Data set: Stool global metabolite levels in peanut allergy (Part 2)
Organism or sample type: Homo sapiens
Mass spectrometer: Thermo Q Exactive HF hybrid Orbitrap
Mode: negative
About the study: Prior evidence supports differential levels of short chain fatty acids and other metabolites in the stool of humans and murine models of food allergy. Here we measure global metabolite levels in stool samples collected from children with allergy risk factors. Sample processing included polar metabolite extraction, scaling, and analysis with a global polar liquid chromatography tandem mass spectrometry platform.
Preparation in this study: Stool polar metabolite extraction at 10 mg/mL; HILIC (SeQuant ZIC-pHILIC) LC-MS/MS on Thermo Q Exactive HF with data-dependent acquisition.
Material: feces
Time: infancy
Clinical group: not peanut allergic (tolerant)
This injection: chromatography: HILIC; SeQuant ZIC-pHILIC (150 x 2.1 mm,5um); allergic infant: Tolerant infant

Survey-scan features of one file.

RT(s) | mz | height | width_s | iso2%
31 | 103.9980 | 4.8e4 | 24 | -
32 | 92.0243 | 4.0e4 | 71 | -
33 | 90.9703 | 4.8e4 | 57 | -
33 | 129.0914 | 3.9e4 | 5 | -
34 | 114.9354 | 4.1e4 | 12 | -
36 | 89.0383 | 6.2e4 | 13 | -
36 | 93.0003 | 4.4e4 | 14 | -
36 | 116.9277 | 4.1e4 | 16 | -
37 | 114.0552 | 4.8e4 | 14 | -
41 | 89.0084 | 5.6e4 | 8 | -
45 | 89.0384 | 5.7e4 | 13 | -
49 | 109.0399 | 4.1e4 | 21 | -
54 | 91.0388 | 6.5e4 | 14 | -
54 | 98.9659 | 4.2e4 | 26 | -
55 | 89.0386 | 4.6e4 | 7 | -
55 | 114.9354 | 4.2e4 | 10 | -
57 | 129.0913 | 4.0e4 | 31 | -
62 | 93.0003 | 4.3e4 | 27 | -
64 | 89.0384 | 5.0e4 | 12 | -
66 | 109.0399 | 4.0e4 | 14 | -
68 | 115.0392 | 4.1e4 | 13 | -
70 | 114.9354 | 4.1e4 | 15 | -
71 | 89.0085 | 4.4e4 | 15 | -
74 | 89.0386 | 4.7e4 | 24 | -
80 | 98.9658 | 4.5e4 | 39 | -
80 | 89.0382 | 4.4e4 | 18 | -
82 | 125.0349 | 4.3e4 | 11 | -
87 | 90.9703 | 6.2e4 | 96 | -
88 | 91.0389 | 6.5e4 | 40 | -
91 | 106.0401 | 2.4e5 | 17 | -
91 | 89.0080 | 4.7e4 | 19 | -
95 | 105.9350 | 4.1e4 | 32 | -
97 | 129.0550 | 4.6e4 | 13 | -
100 | 272.9216 | 6.5e4 | 141 | -
100 | 95.9791 | 4.1e4 | 78 | -
102 | 114.9354 | 4.4e4 | 22 | -
105 | 228.9316 | 2.3e5 | 137 | -
105 | 334.8960 | 8.9e4 | 141 | -
109 | 101.0234 | 5.7e4 | 34 | -
114 | 184.9674 | 1.2e5 | 135 | -
114 | 400.8676 | 7.9e4 | 142 | -
115 | 80.0107 | 8.0e4 | 24 | -
115 | 89.0084 | 4.4e4 | 17 | -
117 | 91.0389 | 5.1e4 | 21 | -
118 | 93.0167 | 8.9e4 | 69 | -
122 | 95.9791 | 4.2e4 | 47 | -
125 | 169.0977 | 4.7e4 | 141 | -
125 | 75.0076 | 3.9e4 | 72 | -
126 | 129.0549 | 4.8e4 | 10 | -
126 | 89.0386 | 4.3e4 | 26 | -
126 | 105.9350 | 4.0e4 | 47 | -
127 | 114.9354 | 4.5e4 | 26 | -
127 | 101.9798 | 4.1e4 | 36 | -
132 | 93.0003 | 5.4e4 | 99 | -
132 | 93.0178 | 4.6e4 | 66 | -
134 | 101.0234 | 4.6e4 | 8 | -
136 | 98.9658 | 4.4e4 | 61 | -
139 | 74.9897 | 7.7e4 | 124 | -
139 | 91.0388 | 5.4e4 | 30 | -
142 | 101.0234 | 5.2e4 | 17 | -
143 | 162.9595 | 1.5e5 | 150 | -
144 | 294.9034 | 1.5e5 | 141 | -
146 | 87.0077 | 4.9e4 | 39 | -
151 | 122.9667 | 2.5e5 | 130 | -
151 | 130.0866 | 1.3e5 | 37 | -
151 | 101.0234 | 4.5e4 | 18 | -
152 | 166.9568 | 2.7e5 | 141 | -
152 | 92.0206 | 9.1e4 | 122 | -
152 | 80.0107 | 7.5e4 | 44 | -
152 | 89.0080 | 4.1e4 | 32 | -
153 | 103.9979 | 7.3e4 | 139 | -
156 | 89.0384 | 4.1e4 | 32 | -
162 | 123.9011 | 4.4e4 | 12 | -
165 | 295.1295 | 7.0e4 | 18 | -
165 | 283.1765 | 4.3e4 | 11 | -
165 | 287.2303 | 4.0e4 | 11 | -
167 | 281.3329 | 2.1e5 | 8 | -
167 | 295.6172 | 7.5e4 | 11 | -
167 | 123.9012 | 6.4e4 | 17 | -
167 | 301.1480 | 6.2e4 | 11 | -
167 | 294.1131 | 4.3e4 | 8 | -
168 | 481.2991 | 2.4e5 | 15 | -
168 | 300.1400 | 2.1e5 | 19 | -
168 | 287.1139 | 2.0e5 | 15 | -
168 | 453.1220 | 2.0e5 | 15 | -
168 | 314.1191 | 1.4e5 | 13 | -
168 | 537.3253 | 1.3e5 | 15 | -
168 | 265.1482 | 1.2e5 | 13 | -
168 | 339.3263 | 1.1e5 | 15 | -
168 | 541.3201 | 1.1e5 | 16 | -
168 | 405.1015 | 1.1e5 | 13 | -
168 | 300.6371 | 1.0e5 | 17 | -
168 | 289.1297 | 8.4e4 | 6 | -
168 | 303.1269 | 8.0e4 | 19 | -
168 | 165.0403 | 7.4e4 | 18 | -
168 | 308.1192 | 7.0e4 | 11 | -
168 | 266.1087 | 6.6e4 | 8 | -
168 | 323.1686 | 6.3e4 | 10 | -
168 | 273.1167 | 6.3e4 | 8 | -
168 | 317.6444 | 6.1e4 | 12 | -
168 | 289.1200 | 5.8e4 | 5 | -
168 | 333.7074 | 5.6e4 | 7 | -
168 | 300.1213 | 5.6e4 | 5 | -
168 | 255.0877 | 5.5e4 | 14 | -
168 | 295.2640 | 5.2e4 | 11 | -
168 | 293.1324 | 4.6e4 | 13 | -
168 | 303.2328 | 4.5e4 | 5 | -
168 | 421.0962 | 4.3e4 | 6 | -
168 | 183.0104 | 4.0e4 | 10 | -
169 | 497.2944 | 2.6e5 | 17 | -
169 | 281.1650 | 2.4e5 | 8 | -
169 | 255.1595 | 2.0e5 | 6 | -
169 | 395.1895 | 1.7e5 | 15 | -
169 | 295.1372 | 1.7e5 | 12 | -
169 | 327.2538 | 1.6e5 | 15 | -
169 | 269.2486 | 1.3e5 | 15 | -
169 | 309.1274 | 1.3e5 | 21 | -
169 | 369.3006 | 1.2e5 | 16 | -
169 | 302.1190 | 1.0e5 | 21 | -
169 | 309.1355 | 9.9e4 | 10 | -
169 | 309.1452 | 9.7e4 | 15 | -
169 | 252.0934 | 8.1e4 | 13 | -
169 | 279.1502 | 7.5e4 | 8 | -
169 | 543.2989 | 7.1e4 | 17 | -
169 | 437.1274 | 6.8e4 | 13 | -
169 | 373.1685 | 6.7e4 | 10 | -
169 | 523.2727 | 6.5e4 | 12 | -
169 | 283.1794 | 6.4e4 | 8 | -
169 | 301.2384 | 5.4e4 | 8 | -
169 | 307.2642 | 5.2e4 | 10 | -
169 | 283.3522 | 5.2e4 | 7 | -
169 | 293.6306 | 4.4e4 | 11 | -
169 | 305.2484 | 4.4e4 | 11 | -
169 | 324.6339 | 4.1e4 | 10 | -
172 | 296.1194 | 2.3e5 | 16 | -
172 | 166.0538 | 2.1e5 | 12 | -
172 | 248.1252 | 1.4e5 | 25 | -
172 | 283.1372 | 1.2e5 | 12 | -
172 | 301.1113 | 1.1e5 | 13 | -
172 | 301.1296 | 1.1e5 | 21 | -
172 | 557.3151 | 9.9e4 | 16 | -
172 | 539.3047 | 9.6e4 | 15 | -
172 | 310.1347 | 8.5e4 | 15 | -
172 | 331.1913 | 8.2e4 | 16 | -
172 | 267.2330 | 7.6e4 | 15 | -
172 | 469.1171 | 6.0e4 | 12 | -
172 | 285.2434 | 5.5e4 | 12 | -
172 | 242.1151 | 5.4e4 | 10 | -
172 | 323.2229 | 5.3e4 | 9 | -
172 | 257.1120 | 5.3e4 | 8 | -
172 | 288.1128 | 5.1e4 | 6 | -
173 | 295.1119 | 1.8e5 | 15 | -
173 | 256.1227 | 1.6e5 | 16 | -
173 | 302.6166 | 1.4e5 | 12 | -
173 | 307.6906 | 1.1e5 | 17 | -
173 | 483.2423 | 1.1e5 | 15 | -
173 | 495.2785 | 1.0e5 | 12 | -
173 | 555.3352 | 1.0e5 | 10 | -
173 | 299.1654 | 9.7e4 | 14 | -
173 | 309.1533 | 9.5e4 | 13 | -
173 | 251.2013 | 9.2e4 | 14 | -
173 | 318.6825 | 9.0e4 | 13 | -
173 | 257.1306 | 8.8e4 | 16 | -
173 | 245.0852 | 8.6e4 | 14 | -
173 | 294.1222 | 8.4e4 | 15 | -
173 | 571.3310 | 8.1e4 | 14 | -
173 | 423.1119 | 8.1e4 | 12 | -
173 | 379.2489 | 8.0e4 | 25 | -
173 | 262.1043 | 8.0e4 | 8 | -
173 | 276.1565 | 7.9e4 | 13 | -
173 | 320.6988 | 7.6e4 | 10 | -
173 | 235.1699 | 7.4e4 | 185 | -
173 | 280.6121 | 7.1e4 | 12 | -
173 | 302.1372 | 7.0e4 | 13 | -
173 | 239.0598 | 6.1e4 | 15 | -
173 | 525.2888 | 5.7e4 | 8 | -
173 | 391.1796 | 5.6e4 | 12 | -
173 | 341.2692 | 5.5e4 | 10 | -
173 | 527.2690 | 5.5e4 | 10 | -
173 | 129.0913 | 5.4e4 | 39 | -
173 | 301.1392 | 5.1e4 | 15 | -
173 | 316.1168 | 5.0e4 | 13 | -
173 | 640.3887 | 4.9e4 | 15 | -
174 | 249.1859 | 2.7e5 | 11 | -
174 | 267.1512 | 2.5e5 | 17 | -
174 | 319.6905 | 2.1e5 | 19 | -
174 | 321.2432 | 1.5e5 | 16 | -
174 | 291.6595 | 1.4e5 | 20 | -
174 | 270.1386 | 1.3e5 | 21 | -
174 | 121.0287 | 1.3e5 | 18 | -
174 | 511.2735 | 1.2e5 | 25 | -
174 | 315.6882 | 1.2e5 | 17 | -
174 | 294.1035 | 1.1e5 | 15 | -
174 | 499.3094 | 1.1e5 | 19 | -
174 | 255.3062 | 1.1e5 | 9 | -
174 | 270.6544 | 1.1e5 | 7 | -
174 | 283.6617 | 1.1e5 | 13 | -
174 | 268.1227 | 1.0e5 | 18 | -
174 | 507.3326 | 9.7e4 | 16 | -
174 | 324.1320 | 9.2e4 | 19 | -
